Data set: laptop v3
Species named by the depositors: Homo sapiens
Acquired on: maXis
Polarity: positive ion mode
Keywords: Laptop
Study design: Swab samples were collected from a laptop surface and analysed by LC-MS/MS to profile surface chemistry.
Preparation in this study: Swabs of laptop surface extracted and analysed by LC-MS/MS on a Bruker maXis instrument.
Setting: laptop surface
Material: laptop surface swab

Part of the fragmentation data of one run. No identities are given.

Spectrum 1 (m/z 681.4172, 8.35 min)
143.1405(6.9%)
358.1841(6.8%)
365.1329(18.5%)
385.2607(6.5%)
417.7661(7.7%)
491.2594(7.0%)
558.6509(7.8%)
640.4509(18.4%)
640.9440(34.0%)
664.6854(6.8%)
677.4938(6.8%)
677.9636(9.9%)
678.1708(9.2%)
678.4734(11.0%)
678.9520(7.8%)
679.4636(12.9%)
679.8114(8.3%)
681.4194(100.0%)

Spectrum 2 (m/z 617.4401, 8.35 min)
95.0863(8.2%)
135.1131(7.8%)
153.0843(7.5%)
184.1443(8.2%)
195.0983(9.0%)
211.0857(7.6%)
239.1671(8.7%)
295.1671(8.1%)
315.1616(7.5%)
330.7944(8.7%)
333.1678(64.8%)
391.3299(8.8%)
459.3026(7.6%)
550.4239(11.0%)
582.4088(7.8%)
615.4188(32.1%)
615.4285(17.7%)
617.4414(100.0%)

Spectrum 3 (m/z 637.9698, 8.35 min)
634.4169(76.2%)
634.9200(79.7%)
635.4330(79.2%)
635.4820(100.0%)

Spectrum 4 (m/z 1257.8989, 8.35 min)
96.9314(4.7%)
163.0307(4.7%)
206.1060(5.3%)
210.2689(4.7%)
226.9511(5.1%)
263.1280(6.1%)
265.9634(10.3%)
362.9211(4.5%)
453.2205(4.9%)
488.6802(5.2%)
506.8683(5.7%)
562.4028(4.6%)
693.4520(5.7%)
879.5858(5.4%)
887.5295(5.6%)
909.1152(5.7%)
1005.6226(5.0%)
1257.9032(100.0%)

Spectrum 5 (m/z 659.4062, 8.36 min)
224.1430(3.4%)
226.9477(3.2%)
232.9169(3.2%)
233.0724(4.2%)
309.3011(3.1%)
347.2353(3.1%)
401.2261(7.1%)
405.2385(3.4%)
421.3217(3.1%)
459.3792(3.2%)
523.3716(3.2%)
655.4603(4.1%)
656.4783(6.6%)
656.9393(7.2%)
657.4678(7.7%)
657.5505(4.3%)
657.8847(3.2%)
659.4049(100.0%)

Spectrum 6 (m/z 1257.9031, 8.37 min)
158.9611(3.5%)
163.0712(4.5%)
226.9478(6.0%)
265.9641(7.2%)
292.9505(3.8%)
304.9697(3.7%)
343.2706(5.0%)
362.9283(5.0%)
430.9088(3.7%)
500.9091(4.0%)
515.8290(3.5%)
640.9548(4.1%)
822.5305(3.9%)
1028.5072(3.7%)
1253.7771(4.5%)
1254.7812(3.8%)
1255.8168(5.3%)
1257.8992(100.0%)

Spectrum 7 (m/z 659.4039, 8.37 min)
185.1357(6.3%)
193.7838(5.7%)
233.0748(17.0%)
401.2347(8.2%)
402.2146(7.9%)
405.3178(5.8%)
555.6512(7.2%)
611.9667(5.7%)
632.7305(5.9%)
634.7643(10.4%)
638.3983(6.2%)
640.0993(5.7%)
656.1766(6.3%)
656.4500(11.4%)
657.1141(6.4%)
657.3588(9.4%)
657.4550(24.9%)
659.4032(100.0%)

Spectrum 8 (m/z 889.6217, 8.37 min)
101.0580(5.2%)
226.9480(6.6%)
265.9626(10.7%)
280.1539(5.2%)
329.2336(5.2%)
391.2193(5.4%)
495.3705(5.1%)
496.3314(5.3%)
545.4285(6.0%)
632.4289(6.2%)
652.0674(6.0%)
828.9644(5.7%)
859.6253(6.6%)
885.6201(6.2%)
887.5422(6.8%)
887.6348(9.7%)
888.0910(7.5%)
889.6187(100.0%)

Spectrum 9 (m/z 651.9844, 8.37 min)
207.0918(38.6%)
226.9594(52.3%)
231.1841(39.9%)
243.1626(41.8%)
393.2435(50.3%)
618.4216(48.4%)
618.9305(47.1%)
624.8227(41.8%)
631.6906(38.6%)
634.6376(43.1%)
639.3916(39.2%)
648.4380(46.4%)
648.4929(76.5%)
648.9408(52.3%)
649.4432(87.6%)
649.4906(100.0%)
650.4349(57.5%)
651.9863(78.4%)

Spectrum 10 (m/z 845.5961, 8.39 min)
158.9613(3.2%)
265.9588(2.6%)
365.1687(2.5%)
477.2667(2.5%)
552.0489(2.6%)
563.3618(2.7%)
587.3477(3.4%)
619.4624(2.7%)
645.4202(7.0%)
646.4304(3.1%)
648.9294(2.5%)
777.5426(2.9%)
815.5584(3.4%)
841.6580(3.1%)
843.5756(6.4%)
843.6422(3.8%)
843.8599(2.6%)
845.5994(100.0%)

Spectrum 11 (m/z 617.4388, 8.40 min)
231.1754(3.4%)
258.2356(3.5%)
290.1838(3.3%)
322.3755(3.4%)
333.1670(20.8%)
334.1729(4.8%)
361.2337(3.3%)
366.3095(3.3%)
502.2994(5.9%)
531.3767(4.6%)
546.4185(4.2%)
595.3237(3.3%)
614.4341(6.2%)
614.8536(5.2%)
615.3706(5.9%)
615.4333(8.4%)
615.8693(3.7%)
617.4405(100.0%)

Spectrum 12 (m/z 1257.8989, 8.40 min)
139.0827(4.0%)
209.0828(3.7%)
226.9507(10.0%)
265.9609(6.1%)
267.9593(4.4%)
362.9259(6.9%)
392.2275(3.7%)
453.9449(5.0%)
469.9191(3.7%)
500.8210(4.4%)
502.3573(4.4%)
561.4135(4.1%)
572.3304(4.4%)
598.8852(3.9%)
657.4160(4.7%)
809.0720(3.9%)
814.2498(4.0%)
1257.9038(100.0%)
